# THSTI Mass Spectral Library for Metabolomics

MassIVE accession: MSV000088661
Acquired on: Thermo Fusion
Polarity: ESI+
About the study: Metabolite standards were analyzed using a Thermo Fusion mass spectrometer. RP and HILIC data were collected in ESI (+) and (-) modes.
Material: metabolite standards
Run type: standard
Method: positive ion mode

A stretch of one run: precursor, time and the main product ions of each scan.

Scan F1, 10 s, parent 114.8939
msms = [(69.0697,26.5),(72.0807,100.0),(74.0961,32.5),(79.0541,44.9),(96.0805,43.0)]

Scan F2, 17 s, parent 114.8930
msms = [(69.0699,34.2),(70.0651,32.4),(72.0808,96.2),(79.0541,100.0),(87.0135,38.0),(96.0807,53.4),(113.0629,26.9)]

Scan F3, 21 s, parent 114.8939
msms = [(72.0807,100.0),(74.0962,36.2),(79.0539,79.4),(96.0805,35.6)]

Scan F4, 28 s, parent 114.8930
msms = [(68.8835,27.7),(72.0806,81.1),(74.9772,34.9),(79.0540,95.2),(96.0806,100.0)]

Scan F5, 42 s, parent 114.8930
msms = [(72.0807,100.0),(74.0597,25.7),(79.0540,86.6),(96.0805,49.3)]

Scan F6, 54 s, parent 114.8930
msms = [(72.0807,100.0),(79.0540,71.0),(96.0804,46.5),(114.8927,24.7)]

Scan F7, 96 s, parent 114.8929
msms = [(60.9709,25.3),(69.0699,37.2),(72.0808,100.0),(74.0962,34.8),(79.0540,65.6),(96.0804,64.5)]

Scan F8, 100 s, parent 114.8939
msms = [(69.0698,39.9),(72.0806,100.0),(74.0963,34.4),(79.0540,83.8),(96.0805,52.1)]

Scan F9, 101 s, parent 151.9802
msms = [(91.8985,4.4),(106.1410,4.8),(107.9343,12.0),(151.9797,100.0)]

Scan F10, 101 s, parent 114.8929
msms = [(69.0697,27.8),(72.0806,88.0),(74.0963,37.4),(77.0382,27.6),(79.0540,100.0),(96.0806,55.2),(114.8926,37.5)]

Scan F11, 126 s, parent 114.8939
msms = [(53.8989,25.2),(72.0805,86.9),(79.0540,100.0),(96.0803,61.4),(97.0646,48.4)]

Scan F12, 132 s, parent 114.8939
msms = [(68.0494,29.9),(69.0697,29.0),(70.0649,45.2),(72.0806,57.5),(79.0541,100.0),(96.0806,39.5),(114.8928,24.5)]

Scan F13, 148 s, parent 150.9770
msms = [(78.0462,14.6),(79.0266,5.7),(94.0649,8.4),(95.0486,7.2),(107.9344,10.7),(123.0672,7.3),(123.9657,12.8),(124.0513,11.8),(134.0596,9.1),(150.9765,100.0)]

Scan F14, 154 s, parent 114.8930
msms = [(63.9984,27.2),(69.0695,27.6),(72.0805,71.4),(79.0540,100.0),(94.9538,26.4),(96.0805,50.3),(114.8928,33.4)]

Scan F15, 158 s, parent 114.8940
msms = [(69.0697,71.6),(72.0805,100.0),(74.0961,34.6),(79.0540,80.5),(96.0806,67.0)]

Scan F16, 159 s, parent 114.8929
msms = [(69.0697,39.9),(72.0806,84.0),(74.0598,38.4),(74.0962,29.5),(76.0202,26.3),(79.0540,100.0),(96.0805,94.3)]

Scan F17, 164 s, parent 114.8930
msms = [(69.0697,36.2),(72.0805,100.0),(74.0962,45.4),(79.0540,88.3),(96.0806,43.1),(114.8923,28.2)]

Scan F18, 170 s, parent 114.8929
msms = [(69.0697,42.9),(72.0806,84.3),(76.9331,38.6),(79.0540,100.0),(96.0804,72.6)]

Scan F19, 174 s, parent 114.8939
msms = [(58.9310,27.4),(68.9371,29.8),(70.0650,26.6),(72.0806,79.2),(74.0962,46.1),(79.0540,100.0),(86.0964,28.6),(96.0804,72.4)]

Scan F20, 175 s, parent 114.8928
msms = [(65.0961,28.6),(72.0806,57.1),(74.0600,46.0),(79.0540,100.0),(91.0570,52.9),(96.0804,98.7),(114.8929,35.3)]

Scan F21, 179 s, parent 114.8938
msms = [(69.0697,39.3),(72.0806,95.5),(79.0540,100.0),(96.0806,59.5)]

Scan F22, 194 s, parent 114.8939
msms = [(69.0696,31.7),(72.0806,54.6),(74.0598,43.0),(79.0540,100.0),(80.0576,31.1),(96.0805,77.1),(100.9163,29.2)]

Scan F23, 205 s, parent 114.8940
msms = [(69.0698,43.9),(72.0805,88.6),(79.0539,100.0),(96.0805,71.7),(97.0643,35.6)]

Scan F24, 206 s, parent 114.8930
msms = [(72.0806,81.8),(79.0540,100.0),(96.0806,85.5)]

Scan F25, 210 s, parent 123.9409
msms = [(80.0194,29.6),(83.0602,100.0),(94.0435,31.3),(95.0601,55.6),(107.0603,37.2),(116.1217,29.8)]

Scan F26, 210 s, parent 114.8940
msms = [(69.0697,39.5),(70.8963,28.2),(72.0808,65.2),(79.0540,100.0),(96.0806,80.9)]

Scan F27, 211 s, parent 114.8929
msms = [(69.0698,27.7),(72.0804,91.2),(79.0540,100.0),(96.0807,47.6),(106.8994,26.1)]

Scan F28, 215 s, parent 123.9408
msms = [(57.0684,34.7),(73.9603,29.9),(82.0523,41.9),(83.0601,100.0),(85.9656,32.5),(95.0603,76.4),(96.0441,34.4),(107.0599,47.7)]

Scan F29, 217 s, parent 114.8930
msms = [(62.9117,28.7),(72.0806,77.6),(79.0540,100.0),(96.0806,72.2),(97.0645,31.2)]

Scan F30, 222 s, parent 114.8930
msms = [(69.0698,29.8),(72.0805,99.6),(79.0540,100.0),(96.0582,26.8),(96.0804,72.2),(103.8782,31.2)]

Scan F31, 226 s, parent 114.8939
msms = [(69.0697,27.2),(72.0805,59.5),(79.0539,92.5),(96.0807,100.0)]

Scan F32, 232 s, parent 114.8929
msms = [(72.0804,79.1),(79.0540,100.0),(81.9488,30.0),(95.0487,27.8),(96.0805,70.9)]

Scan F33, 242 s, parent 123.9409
msms = [(58.0247,31.4),(59.9108,32.6),(82.0523,38.4),(83.0600,100.0),(92.0229,30.5),(95.0602,71.6)]

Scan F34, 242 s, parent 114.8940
msms = [(69.0697,42.6),(72.0805,71.4),(79.0539,86.1),(96.0805,100.0),(114.8926,29.1)]

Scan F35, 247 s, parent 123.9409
msms = [(59.9402,40.7),(83.0601,100.0),(95.0601,92.2),(107.0602,51.8)]

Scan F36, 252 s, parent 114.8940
msms = [(69.0696,46.1),(72.0805,75.6),(79.0539,100.0),(96.0804,65.7),(97.0645,33.6)]

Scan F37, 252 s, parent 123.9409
msms = [(50.0185,37.2),(52.0137,32.6),(82.0523,63.6),(83.0601,100.0),(95.0602,95.0)]

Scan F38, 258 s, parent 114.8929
msms = [(72.0806,37.9),(79.0539,100.0),(93.0168,26.7),(96.0804,55.2)]

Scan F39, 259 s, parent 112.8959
msms = [(93.8739,17.6),(95.0239,100.0),(95.0603,18.8),(112.8953,26.0)]

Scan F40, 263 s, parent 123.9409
msms = [(67.9424,32.8),(80.0494,33.2),(82.0523,31.0),(83.0601,100.0),(95.0602,57.9),(114.0978,28.1)]

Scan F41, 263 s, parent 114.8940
msms = [(54.9227,30.7),(69.0697,59.3),(72.0806,85.9),(74.0600,37.2),(79.0540,100.0),(82.9588,29.2),(89.8886,29.3),(96.0805,77.4)]

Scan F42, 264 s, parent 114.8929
msms = [(69.0697,44.7),(72.0806,53.5),(74.0596,26.1),(79.0540,100.0),(96.0805,95.9)]

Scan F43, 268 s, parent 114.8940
msms = [(67.0541,31.4),(69.0698,42.7),(72.0805,77.1),(79.0539,100.0),(85.9650,26.7),(96.0805,66.0)]

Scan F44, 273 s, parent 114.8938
msms = [(66.0228,26.9),(66.8928,27.4),(69.0696,33.3),(72.0806,60.6),(79.0540,100.0),(91.0568,32.1),(96.0807,69.7)]

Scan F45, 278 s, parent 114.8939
msms = [(69.0697,44.6),(72.0806,100.0),(79.0540,91.8),(80.0575,31.3),(96.0805,75.7)]

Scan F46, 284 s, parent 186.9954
msms = [(92.9562,5.2),(104.9922,100.0),(108.8963,5.4),(172.8690,4.7)]

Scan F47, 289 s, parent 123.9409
msms = [(83.0601,100.0),(89.1168,32.6),(95.0603,59.9)]

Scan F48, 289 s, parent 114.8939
msms = [(69.0696,35.4),(69.9632,27.2),(72.0807,57.8),(79.0540,100.0),(96.0806,55.1)]

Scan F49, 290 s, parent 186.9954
msms = [(102.8811,5.7),(104.9921,100.0),(112.8954,7.0),(171.9951,5.2)]

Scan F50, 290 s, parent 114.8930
msms = [(69.0698,49.0),(72.0806,79.8),(79.0540,100.0),(96.0806,82.0)]

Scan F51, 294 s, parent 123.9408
msms = [(80.0492,30.1),(82.9447,31.4),(83.0602,100.0),(95.0601,72.4)]

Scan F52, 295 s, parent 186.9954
msms = [(74.9909,5.2),(88.0213,5.5),(104.9921,100.0),(112.8954,4.8)]

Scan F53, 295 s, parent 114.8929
msms = [(55.0516,28.9),(69.0697,52.2),(70.0647,28.2),(72.0805,92.9),(79.0540,100.0),(96.0806,78.3)]

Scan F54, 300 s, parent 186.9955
msms = [(70.9504,3.3),(71.0757,3.5),(104.9921,100.0),(119.9009,3.6)]

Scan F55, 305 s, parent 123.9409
msms = [(83.0601,100.0),(95.0602,80.0),(107.8549,28.9)]

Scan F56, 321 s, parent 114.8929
msms = [(70.0650,26.2),(72.0805,100.0),(79.0539,87.0),(96.0806,71.4)]

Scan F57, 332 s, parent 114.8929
msms = [(63.0708,26.6),(69.0696,34.4),(72.0806,100.0),(79.0539,70.4),(93.9943,33.0),(96.0806,56.5)]

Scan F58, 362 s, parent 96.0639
msms = [(68.0494,6.9),(69.0529,16.1),(96.0637,100.0)]

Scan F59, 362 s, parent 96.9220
msms = [(54.9012,30.2),(69.0445,91.8),(69.0525,95.3),(78.9247,29.1),(95.0601,100.0)]

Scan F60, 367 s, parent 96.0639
msms = [(59.9438,4.0),(68.0493,9.6),(69.0526,12.4),(84.9905,4.7),(90.0033,4.5),(96.0637,100.0)]

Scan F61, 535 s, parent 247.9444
msms = [(185.8595,4.1),(201.8827,32.6),(202.8858,100.0),(203.8823,11.7)]

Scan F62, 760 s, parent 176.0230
msms = [(60.4886,6.8),(61.5634,6.5),(64.1208,6.5),(96.8167,7.2),(99.6271,6.4),(111.1462,6.8),(118.0860,100.0),(156.5957,7.8),(168.3551,6.4),(173.4771,35.6)]

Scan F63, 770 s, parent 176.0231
msms = [(53.1977,5.2),(57.4541,5.1),(65.6602,6.1),(68.8462,5.7),(100.6707,6.2),(109.7667,5.1),(118.0860,100.0),(118.2657,4.9),(173.4724,13.2),(173.4814,12.0)]

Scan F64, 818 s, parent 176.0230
msms = [(57.3486,6.7),(63.4602,8.2),(63.5359,5.1),(70.6332,6.7),(98.9751,15.4),(116.9855,10.6),(118.0861,100.0),(144.2969,5.6),(173.4781,29.2)]

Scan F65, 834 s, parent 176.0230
msms = [(95.9487,5.5),(98.9752,12.6),(101.0068,5.7),(118.0861,100.0)]

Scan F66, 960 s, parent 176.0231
msms = [(62.9801,6.7),(81.8772,6.0),(91.0426,5.5),(98.9753,52.4),(116.9857,32.8),(118.0861,100.0),(130.0257,5.3),(134.9958,6.3)]
